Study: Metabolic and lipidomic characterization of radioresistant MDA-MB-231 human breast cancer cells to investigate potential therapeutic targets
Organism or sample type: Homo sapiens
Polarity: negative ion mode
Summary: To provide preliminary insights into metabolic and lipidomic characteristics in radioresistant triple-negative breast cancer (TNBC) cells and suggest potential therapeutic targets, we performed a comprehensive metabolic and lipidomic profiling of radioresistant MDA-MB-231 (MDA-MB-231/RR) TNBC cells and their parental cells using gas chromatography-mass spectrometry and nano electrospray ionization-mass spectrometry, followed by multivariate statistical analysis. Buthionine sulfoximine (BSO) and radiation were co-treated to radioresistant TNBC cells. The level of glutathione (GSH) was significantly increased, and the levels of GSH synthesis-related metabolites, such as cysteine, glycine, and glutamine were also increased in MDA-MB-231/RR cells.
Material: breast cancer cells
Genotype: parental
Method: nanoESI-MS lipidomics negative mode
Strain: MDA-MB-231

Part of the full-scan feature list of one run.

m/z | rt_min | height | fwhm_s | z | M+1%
482.7 | 0.16 | 1.6e3 | 2 | - | -
522.8 | 0.16 | 1.4e3 | 1 | - | -
590.4 | 0.16 | 3.7e3 | 2 | - | -
617.1 | 0.16 | 3.3e3 | 3 | - | -
634.4 | 0.16 | 2.7e3 | 14 | - | -
840.5 | 0.16 | 2.2e3 | 6 | - | -
619.8 | 0.16 | 1.8e3 | 5 | - | -
1043.1 | 0.16 | 1.7e3 | 2 | - | -
482.4 | 0.16 | 1.6e3 | 2 | - | -
708.5 | 0.16 | 1.5e3 | 2 | - | -
648.9 | 0.16 | 1.5e3 | 3 | - | -
626.0 | 0.16 | 2.5e3 | 2 | - | -
575.1 | 0.16 | 2.0e3 | 3 | - | -
672.2 | 0.16 | 1.8e3 | 2 | - | -
643.9 | 0.16 | 1.4e3 | 2 | - | -
660.2 | 0.16 | 1.3e3 | 1 | - | -
639.8 | 0.16 | 2.9e3 | 5 | - | -
533.8 | 0.16 | 2.8e3 | 7 | - | -
632.6 | 0.16 | 2.8e3 | 1 | - | -
1064.7 | 0.16 | 2.7e3 | 10 | - | -
667.3 | 0.16 | 2.2e3 | 2 | - | -
621.1 | 0.16 | 2.1e3 | 9 | - | -
1028.2 | 0.16 | 1.2e3 | 1 | - | -
577.3 | 0.16 | 3.8e3 | 9 | - | -
580.5 | 0.16 | 3.5e3 | 3 | - | -
579.9 | 0.16 | 2.8e3 | 3 | - | -
1088.9 | 0.16 | 2.2e3 | 5 | - | -
812.5 | 0.16 | 2.1e3 | 5 | - | -
484.4 | 0.16 | 2.1e3 | 3 | - | -
575.2 | 0.16 | 1.7e3 | 1 | - | -
843.7 | 0.16 | 1.6e3 | 1 | - | -
640.0 | 0.17 | 3.9e3 | 5 | - | -
775.6 | 0.17 | 3.7e3 | 5 | 1 | 63
746.6 | 0.17 | 3.6e3 | 7 | - | -
576.3 | 0.17 | 3.6e3 | 1 | - | -
532.9 | 0.17 | 3.2e3 | 2 | - | -
883.6 | 0.17 | 3.1e3 | 7 | - | -
1067.0 | 0.17 | 3.0e3 | 2 | - | -
598.5 | 0.17 | 2.4e3 | 6 | - | -
638.9 | 0.17 | 2.3e3 | 4 | - | -
1054.3 | 0.17 | 2.3e3 | 1 | - | -
1070.0 | 0.17 | 1.9e3 | 3 | - | -
605.2 | 0.17 | 1.8e3 | 6 | - | -
1043.4 | 0.17 | 1.8e3 | 3 | - | -
484.0 | 0.17 | 1.7e3 | 3 | - | -
778.5 | 0.17 | 1.7e3 | 2 | - | -
772.5 | 0.17 | 1.6e3 | 3 | - | -
860.7 | 0.17 | 1.5e3 | 1 | - | -
1029.1 | 0.17 | 1.5e3 | 2 | - | -
404.1 | 0.17 | 1.4e3 | 1 | - | -
762.0 | 0.17 | 3.6e3 | 3 | - | -
512.2 | 0.17 | 3.1e3 | 2 | - | -
804.6 | 0.17 | 2.6e3 | 4 | - | -
811.4 | 0.17 | 2.5e3 | 7 | - | -
838.5 | 0.17 | 2.4e3 | 4 | - | -
644.1 | 0.17 | 2.3e3 | 5 | - | -
986.6 | 0.17 | 2.3e3 | 2 | - | -
833.3 | 0.17 | 2.2e3 | 1 | - | -
1035.7 | 0.17 | 1.9e3 | 1 | - | -
1039.3 | 0.17 | 1.8e3 | 4 | - | -
857.6 | 0.17 | 1.8e3 | 4 | - | -
1028.4 | 0.17 | 1.8e3 | 2 | 1 | 95
1043.9 | 0.17 | 1.7e3 | 1 | 1 | 99
1084.9 | 0.17 | 1.6e3 | 5 | 1 | 98
654.3 | 0.17 | 1.6e3 | 1 | - | -
794.5 | 0.17 | 1.5e3 | 3 | - | -
771.7 | 0.17 | 1.4e3 | 2 | - | -
1058.9 | 0.17 | 1.4e3 | 2 | - | -
602.2 | 0.17 | 1.4e3 | 1 | - | -
783.6 | 0.17 | 3.5e3 | 5 | - | -
722.5 | 0.17 | 3.2e3 | 8 | - | -
579.1 | 0.17 | 3.1e3 | 10 | - | -
1037.2 | 0.17 | 2.6e3 | 2 | - | -
1086.7 | 0.17 | 2.1e3 | 1 | - | -
742.6 | 0.17 | 2.0e3 | 2 | - | -
524.2 | 0.17 | 1.9e3 | 1 | - | -
821.8 | 0.17 | 1.9e3 | 1 | - | -
984.6 | 0.17 | 1.7e3 | 1 | - | -
541.2 | 0.17 | 1.6e3 | 1 | - | -
650.2 | 0.17 | 1.6e3 | 1 | - | -
1097.2 | 0.17 | 1.5e3 | 1 | - | -
624.0 | 0.17 | 2.9e3 | 7 | - | -
666.2 | 0.17 | 2.5e3 | 1 | - | -
766.5 | 0.17 | 2.5e3 | 3 | - | -
820.4 | 0.17 | 2.4e3 | 7 | - | -
554.4 | 0.17 | 1.6e3 | 2 | - | -
765.6 | 0.17 | 1.4e3 | 1 | - | -
596.9 | 0.18 | 4.2e3 | 9 | - | -
887.2 | 0.18 | 3.0e3 | 3 | - | -
1037.8 | 0.18 | 2.6e3 | 9 | - | -
619.3 | 0.18 | 2.2e3 | 3 | - | -
890.6 | 0.18 | 2.2e3 | 1 | - | -
871.7 | 0.18 | 1.9e3 | 5 | - | -
643.5 | 0.18 | 1.7e3 | 2 | - | -
484.5 | 0.18 | 1.7e3 | 1 | - | -
635.9 | 0.18 | 1.6e3 | 2 | - | -
1099.6 | 0.18 | 1.3e3 | 1 | - | -
1054.7 | 0.18 | 1.3e3 | 1 | - | -
829.1 | 0.18 | 1.2e3 | 2 | - | -
577.7 | 0.18 | 4.2e3 | 3 | - | -
613.5 | 0.18 | 3.2e3 | 6 | - | -
599.3 | 0.18 | 2.8e3 | 15 | - | -
732.3 | 0.18 | 2.7e3 | 8 | - | -
821.6 | 0.18 | 2.6e3 | 3 | - | -
1012.5 | 0.18 | 2.5e3 | 8 | 1 | 95
722.7 | 0.18 | 2.1e3 | 2 | - | -
820.4 | 0.18 | 2.0e3 | 7 | - | -
1075.7 | 0.18 | 2.0e3 | 1 | - | -
605.2 | 0.18 | 1.7e3 | 3 | - | -
773.9 | 0.18 | 1.6e3 | 2 | - | -
884.7 | 0.18 | 1.4e3 | 2 | - | -
597.2 | 0.18 | 4.1e3 | 6 | - | -
1061.3 | 0.18 | 2.6e3 | 10 | - | -
601.9 | 0.18 | 2.0e3 | 1 | - | -
998.7 | 0.18 | 1.8e3 | 1 | - | -
1095.7 | 0.18 | 1.6e3 | 1 | - | -
1093.7 | 0.18 | 1.6e3 | 1 | - | -
871.3 | 0.18 | 1.5e3 | 1 | - | -
655.5 | 0.18 | 1.4e3 | 1 | - | -
719.5 | 0.18 | 3.6e3 | 3 | 1 | 48
1066.7 | 0.18 | 3.2e3 | 2 | - | -
792.3 | 0.18 | 3.0e3 | 3 | 1 | 57
1038.4 | 0.18 | 2.8e3 | 2 | - | -
806.0 | 0.18 | 2.4e3 | 5 | - | -
556.1 | 0.18 | 2.0e3 | 3 | - | -
1012.9 | 0.18 | 1.8e3 | 3 | 1 | 85
523.2 | 0.18 | 1.8e3 | 3 | - | -
1026.6 | 0.18 | 1.8e3 | 2 | - | -
576.2 | 0.18 | 4.0e3 | 5 | - | -
835.8 | 0.18 | 3.8e3 | 1 | - | -
861.8 | 0.18 | 3.4e3 | 3 | - | -
805.7 | 0.18 | 3.0e3 | 8 | - | -
626.3 | 0.18 | 2.8e3 | 6 | - | -
641.2 | 0.18 | 2.5e3 | 1 | - | -
630.1 | 0.18 | 2.5e3 | 4 | - | -
911.6 | 0.18 | 2.2e3 | 4 | - | -
777.5 | 0.18 | 2.2e3 | 2 | - | -
716.5 | 0.18 | 2.2e3 | 5 | - | -
620.8 | 0.18 | 1.9e3 | 1 | - | -
604.7 | 0.18 | 1.7e3 | 1 | - | -
875.8 | 0.18 | 1.7e3 | 1 | - | -
1090.9 | 0.18 | 1.7e3 | 2 | - | -
1033.8 | 0.18 | 1.5e3 | 1 | - | -
913.8 | 0.18 | 1.5e3 | 2 | - | -
655.1 | 0.18 | 1.4e3 | 1 | - | -
790.1 | 0.19 | 3.3e3 | 2 | - | -
750.5 | 0.19 | 3.0e3 | 3 | - | -
762.6 | 0.19 | 2.9e3 | 1 | - | -
625.2 | 0.19 | 2.6e3 | 2 | - | -
816.1 | 0.19 | 2.2e3 | 2 | - | -
1059.6 | 0.19 | 2.1e3 | 3 | - | -
530.9 | 0.19 | 2.1e3 | 1 | - | -
778.4 | 0.19 | 1.9e3 | 3 | - | -
1087.9 | 0.19 | 1.8e3 | 6 | - | -
629.8 | 0.19 | 1.8e3 | 3 | - | -
846.4 | 0.19 | 1.6e3 | 4 | - | -
822.7 | 0.19 | 1.6e3 | 3 | - | -
1057.8 | 0.19 | 1.6e3 | 2 | - | -
614.3 | 0.19 | 4.1e3 | 4 | - | -
806.6 | 0.19 | 4.1e3 | 5 | - | -
888.7 | 0.19 | 3.7e3 | 3 | - | -
816.4 | 0.19 | 2.5e3 | 9 | - | -
643.1 | 0.19 | 2.2e3 | 4 | - | -
693.5 | 0.19 | 2.1e3 | 4 | - | -
865.4 | 0.19 | 2.1e3 | 4 | - | -
645.1 | 0.19 | 2.0e3 | 1 | - | -
626.9 | 0.19 | 1.9e3 | 1 | - | -
1029.7 | 0.19 | 1.8e3 | 3 | 1 | 94
1055.7 | 0.19 | 1.7e3 | 1 | - | -
654.7 | 0.19 | 1.7e3 | 1 | - | -
524.3 | 0.19 | 1.6e3 | 2 | - | -
780.4 | 0.19 | 1.4e3 | 1 | - | -
558.0 | 0.19 | 3.5e3 | 6 | - | -
510.0 | 0.19 | 3.4e3 | 9 | - | -
634.2 | 0.19 | 2.9e3 | 7 | - | -
830.7 | 0.19 | 2.6e3 | 4 | - | -
641.8 | 0.19 | 2.5e3 | 5 | - | -
627.2 | 0.19 | 2.2e3 | 4 | - | -
1084.2 | 0.19 | 2.1e3 | 2 | - | -
1058.2 | 0.19 | 2.1e3 | 3 | - | -
1094.7 | 0.19 | 2.1e3 | 2 | - | -
656.8 | 0.19 | 1.8e3 | 1 | - | -
782.0 | 0.19 | 1.7e3 | 6 | - | -
1052.6 | 0.19 | 1.6e3 | 1 | 1 | 101
860.5 | 0.19 | 1.5e3 | 2 | - | -
723.6 | 0.19 | 1.4e3 | 2 | - | -
1011.4 | 0.19 | 1.3e3 | 1 | - | -
540.2 | 0.19 | 3.6e3 | 9 | 1 | 49
1041.6 | 0.19 | 3.2e3 | 6 | - | -
719.6 | 0.19 | 3.0e3 | 6 | - | -
746.6 | 0.19 | 3.0e3 | 4 | - | -
553.1 | 0.19 | 2.5e3 | 5 | - | -
508.5 | 0.19 | 2.5e3 | 1 | - | -
909.6 | 0.19 | 2.3e3 | 1 | - | -
623.1 | 0.19 | 2.2e3 | 8 | - | -
646.3 | 0.19 | 2.1e3 | 4 | - | -
1055.3 | 0.19 | 1.9e3 | 1 | - | -
870.5 | 0.19 | 1.9e3 | 3 | - | -
1043.5 | 0.19 | 1.8e3 | 2 | - | -
1043.5 | 0.19 | 1.8e3 | 4 | - | -
667.0 | 0.19 | 1.5e3 | 2 | - | -
615.3 | 0.19 | 3.4e3 | 9 | - | -
593.5 | 0.19 | 3.0e3 | 1 | - | -
842.4 | 0.19 | 2.4e3 | 4 | - | -
815.3 | 0.19 | 1.5e3 | 3 | - | -
876.4 | 0.19 | 1.4e3 | 1 | - | -
619.0 | 0.20 | 2.7e3 | 7 | - | -
511.9 | 0.20 | 2.5e3 | 2 | - | -
481.2 | 0.20 | 2.1e3 | 1 | - | -
1086.0 | 0.20 | 2.0e3 | 7 | - | -
658.1 | 0.20 | 2.0e3 | 3 | - | -
1059.3 | 0.20 | 2.0e3 | 6 | 1 | 95
1031.0 | 0.20 | 1.9e3 | 6 | - | -
803.6 | 0.20 | 1.7e3 | 2 | - | -
525.1 | 0.20 | 1.4e3 | 1 | - | -
560.4 | 0.20 | 3.9e3 | 1 | - | -
834.5 | 0.20 | 3.7e3 | 11 | - | -
568.9 | 0.20 | 2.8e3 | 2 | - | -
872.5 | 0.20 | 2.3e3 | 7 | 1 | 69
554.8 | 0.20 | 2.0e3 | 1 | - | -
1070.7 | 0.20 | 1.8e3 | 2 | - | -
803.3 | 0.20 | 1.6e3 | 1 | - | -
629.2 | 0.20 | 1.4e3 | 3 | - | -
482.3 | 0.20 | 1.4e3 | 1 | - | -
659.6 | 0.20 | 1.3e3 | 2 | - | -
617.0 | 0.20 | 3.5e3 | 6 | - | -
804.6 | 0.20 | 2.9e3 | 8 | - | -
832.3 | 0.20 | 2.8e3 | 7 | - | -
631.2 | 0.20 | 2.7e3 | 4 | - | -
1013.6 | 0.20 | 2.7e3 | 2 | - | -
575.5 | 0.20 | 2.6e3 | 5 | - | -
749.7 | 0.20 | 2.2e3 | 1 | - | -
1034.7 | 0.20 | 2.2e3 | 2 | - | -
553.1 | 0.20 | 2.1e3 | 7 | - | -
635.8 | 0.20 | 2.1e3 | 2 | - | -
1058.6 | 0.20 | 2.0e3 | 2 | - | -
733.4 | 0.20 | 1.8e3 | 1 | - | -
507.4 | 0.20 | 1.8e3 | 2 | - | -
1112.0 | 0.20 | 1.8e3 | 2 | - | -
1089.6 | 0.20 | 1.8e3 | 2 | - | -
648.5 | 0.20 | 1.8e3 | 1 | - | -
751.5 | 0.20 | 1.8e3 | 6 | - | -
1115.2 | 0.20 | 1.6e3 | 1 | - | -
701.6 | 0.20 | 1.4e3 | 2 | - | -
600.1 | 0.20 | 3.6e3 | 8 | - | -
591.1 | 0.20 | 3.2e3 | 8 | - | -
636.0 | 0.20 | 2.5e3 | 6 | - | -
863.2 | 0.20 | 2.3e3 | 2 | - | -
642.5 | 0.20 | 2.2e3 | 6 | - | -
911.6 | 0.20 | 2.0e3 | 3 | - | -
555.1 | 0.20 | 2.0e3 | 3 | - | -
771.7 | 0.20 | 1.9e3 | 1 | - | -
1085.2 | 0.20 | 1.9e3 | 5 | - | -
621.4 | 0.20 | 1.8e3 | 1 | - | -
794.6 | 0.20 | 1.7e3 | 1 | - | -
604.1 | 0.20 | 1.5e3 | 2 | - | -
806.9 | 0.21 | 3.1e3 | 3 | - | -
626.2 | 0.21 | 2.5e3 | 7 | - | -
1069.6 | 0.21 | 2.2e3 | 2 | - | -
877.2 | 0.21 | 1.7e3 | 1 | - | -
1096.6 | 0.21 | 1.5e3 | 1 | - | -
522.3 | 0.21 | 1.5e3 | 1 | - | -
1091.9 | 0.21 | 1.4e3 | 1 | - | -
1064.6 | 0.21 | 3.4e3 | 6 | - | -
819.2 | 0.21 | 2.9e3 | 6 | - | -
1039.6 | 0.21 | 2.9e3 | 7 | - | -
556.3 | 0.21 | 2.7e3 | 6 | - | -
620.9 | 0.21 | 2.5e3 | 7 | - | -
1064.9 | 0.21 | 2.3e3 | 1 | - | -
778.6 | 0.21 | 2.2e3 | 5 | - | -
804.3 | 0.21 | 2.2e3 | 6 | - | -
1090.4 | 0.21 | 2.1e3 | 5 | - | -
734.4 | 0.21 | 1.9e3 | 4 | - | -
891.6 | 0.21 | 1.8e3 | 1 | - | -
1110.8 | 0.21 | 1.8e3 | 1 | - | -
654.8 | 0.21 | 1.8e3 | 1 | - | -
772.7 | 0.21 | 1.8e3 | 2 | - | -
554.1 | 0.21 | 1.7e3 | 3 | - | -
1026.8 | 0.21 | 1.7e3 | 1 | - | -
632.9 | 0.21 | 3.6e3 | 7 | - | -
749.8 | 0.21 | 2.0e3 | 1 | - | -
889.8 | 0.21 | 1.9e3 | 1 | - | -
1097.2 | 0.21 | 1.7e3 | 1 | - | -
522.8 | 0.21 | 1.3e3 | 2 | - | -
606.2 | 0.21 | 3.7e3 | 7 | - | -
774.5 | 0.21 | 3.1e3 | 6 | - | -
783.6 | 0.21 | 2.9e3 | 1 | - | -
864.3 | 0.21 | 2.6e3 | 1 | - | -
533.5 | 0.21 | 2.4e3 | 2 | - | -
570.3 | 0.21 | 2.1e3 | 3 | - | -
1071.0 | 0.21 | 1.8e3 | 3 | - | -
757.2 | 0.21 | 1.8e3 | 4 | - | -
998.4 | 0.21 | 1.7e3 | 1 | - | -
1073.0 | 0.21 | 1.7e3 | 1 | - | -
792.5 | 0.21 | 3.8e3 | 4 | 1 | 42
618.1 | 0.21 | 3.6e3 | 8 | - | -
569.2 | 0.21 | 3.5e3 | 7 | - | -
631.0 | 0.21 | 3.5e3 | 13 | - | -
766.5 | 0.21 | 3.2e3 | 5 | 1 | 52
642.0 | 0.21 | 2.9e3 | 4 | - | -
862.6 | 0.21 | 2.4e3 | 5 | - | -
1028.7 | 0.21 | 2.2e3 | 3 | 1 | 67
1054.6 | 0.21 | 1.8e3 | 1 | - | -
874.5 | 0.21 | 1.7e3 | 1 | 1 | 85
654.1 | 0.21 | 1.5e3 | 2 | - | -
888.6 | 0.22 | 4.2e3 | 3 | - | -
617.0 | 0.22 | 3.8e3 | 9 | - | -
775.5 | 0.22 | 3.8e3 | 8 | - | -
614.1 | 0.22 | 3.8e3 | 4 | - | -
551.0 | 0.22 | 3.4e3 | 7 | - | -
721.5 | 0.22 | 3.2e3 | 6 | - | -
637.1 | 0.22 | 2.6e3 | 6 | - | -
764.5 | 0.22 | 2.4e3 | 6 | 1 | 77
1036.6 | 0.22 | 2.2e3 | 15 | - | -
846.5 | 0.22 | 2.1e3 | 3 | - | -
1056.8 | 0.22 | 2.0e3 | 3 | - | -
842.6 | 0.22 | 2.0e3 | 1 | - | -
1035.3 | 0.22 | 1.9e3 | 2 | - | -
1069.7 | 0.22 | 1.6e3 | 1 | - | -
783.2 | 0.22 | 1.5e3 | 1 | - | -
1096.8 | 0.22 | 1.4e3 | 1 | - | -
1054.9 | 0.22 | 1.4e3 | 1 | - | -
1026.5 | 0.22 | 1.3e3 | 1 | - | -
836.5 | 0.22 | 3.8e3 | 6 | - | -
549.0 | 0.22 | 3.2e3 | 6 | - | -
762.3 | 0.22 | 3.1e3 | 2 | - | -
812.4 | 0.22 | 2.6e3 | 5 | - | -
911.7 | 0.22 | 2.5e3 | 1 | - | -
858.5 | 0.22 | 2.3e3 | 2 | - | -
644.3 | 0.22 | 2.2e3 | 2 | - | -
667.2 | 0.22 | 2.2e3 | 4 | - | -
844.8 | 0.22 | 1.9e3 | 2 | - | -
866.5 | 0.22 | 1.6e3 | 3 | - | -
557.4 | 0.22 | 4.1e3 | 6 | - | -
883.6 | 0.22 | 3.4e3 | 5 | 1 | 56
1041.2 | 0.22 | 2.7e3 | 6 | - | -
1036.8 | 0.22 | 2.3e3 | 11 | - | -
1062.4 | 0.22 | 2.3e3 | 8 | - | -
1029.8 | 0.22 | 2.3e3 | 2 | - | -
830.3 | 0.22 | 1.9e3 | 3 | - | -
1014.1 | 0.22 | 1.9e3 | 2 | - | -
816.7 | 0.22 | 1.9e3 | 2 | - | -
650.3 | 0.22 | 1.6e3 | 2 | - | -
913.7 | 0.22 | 1.6e3 | 2 | - | -
1051.9 | 0.22 | 1.6e3 | 1 | - | -
512.0 | 0.22 | 3.1e3 | 11 | - | -
641.2 | 0.22 | 2.3e3 | 2 | - | -
507.8 | 0.22 | 2.1e3 | 5 | - | -
623.3 | 0.22 | 2.0e3 | 3 | - | -
637.1 | 0.22 | 1.9e3 | 9 | - | -
839.6 | 0.22 | 1.8e3 | 1 | - | -
779.5 | 0.22 | 1.8e3 | 2 | - | -
732.7 | 0.22 | 1.8e3 | 1 | - | -
1113.6 | 0.22 | 1.5e3 | 1 | - | -
1089.3 | 0.22 | 1.3e3 | 1 | - | -
776.6 | 0.22 | 3.4e3 | 5 | - | -
1068.8 | 0.22 | 2.6e3 | 5 | - | -
634.5 | 0.22 | 2.5e3 | 4 | - | -
763.4 | 0.22 | 1.9e3 | 4 | - | -
554.5 | 0.22 | 1.7e3 | 2 | - | -
985.6 | 0.22 | 1.6e3 | 3 | - | -
720.5 | 0.22 | 1.6e3 | 3 | - | -
1066.6 | 0.23 | 2.9e3 | 3 | - | -
639.9 | 0.23 | 2.8e3 | 5 | - | -
806.8 | 0.23 | 2.7e3 | 1 | - | -
1060.7 | 0.23 | 2.4e3 | 6 | - | -
644.1 | 0.23 | 2.2e3 | 5 | - | -
1070.6 | 0.23 | 2.1e3 | 2 | 1 | 86
574.1 | 0.23 | 2.0e3 | 1 | - | -
811.1 | 0.23 | 2.0e3 | 3 | - | -
1027.5 | 0.23 | 1.7e3 | 2 | - | -
1074.7 | 0.23 | 1.6e3 | 2 | - | -
847.4 | 0.23 | 1.5e3 | 2 | - | -
824.5 | 0.23 | 1.5e3 | 1 | - | -
552.2 | 0.23 | 3.8e3 | 7 | 1 | 48
591.9 | 0.23 | 3.8e3 | 1 | - | -
615.4 | 0.23 | 3.8e3 | 7 | - | -
835.0 | 0.23 | 3.4e3 | 4 | - | -
889.7 | 0.23 | 3.3e3 | 4 | - | -
579.4 | 0.23 | 3.1e3 | 2 | - | -
640.0 | 0.23 | 3.1e3 | 8 | - | -
792.5 | 0.23 | 3.0e3 | 7 | - | -
1058.7 | 0.23 | 2.5e3 | 3 | - | -
1088.8 | 0.23 | 2.4e3 | 4 | - | -
863.0 | 0.23 | 2.3e3 | 2 | - | -
649.1 | 0.23 | 2.2e3 | 12 | - | -
628.3 | 0.23 | 2.2e3 | 6 | - | -
655.0 | 0.23 | 2.2e3 | 2 | - | -
549.4 | 0.23 | 2.0e3 | 1 | - | -
638.2 | 0.23 | 2.0e3 | 5 | - | -
1037.5 | 0.23 | 1.9e3 | 2 | - | -
860.6 | 0.23 | 1.9e3 | 2 | - | -
625.0 | 0.23 | 1.9e3 | 3 | - | -
622.7 | 0.23 | 1.8e3 | 2 | - | -
865.6 | 0.23 | 1.7e3 | 4 | - | -
815.6 | 0.23 | 1.5e3 | 1 | - | -
1049.5 | 0.23 | 1.5e3 | 1 | - | -
869.2 | 0.23 | 1.4e3 | 1 | - | -
809.7 | 0.23 | 4.0e3 | 13 | - | -
589.1 | 0.23 | 3.9e3 | 8 | - | -
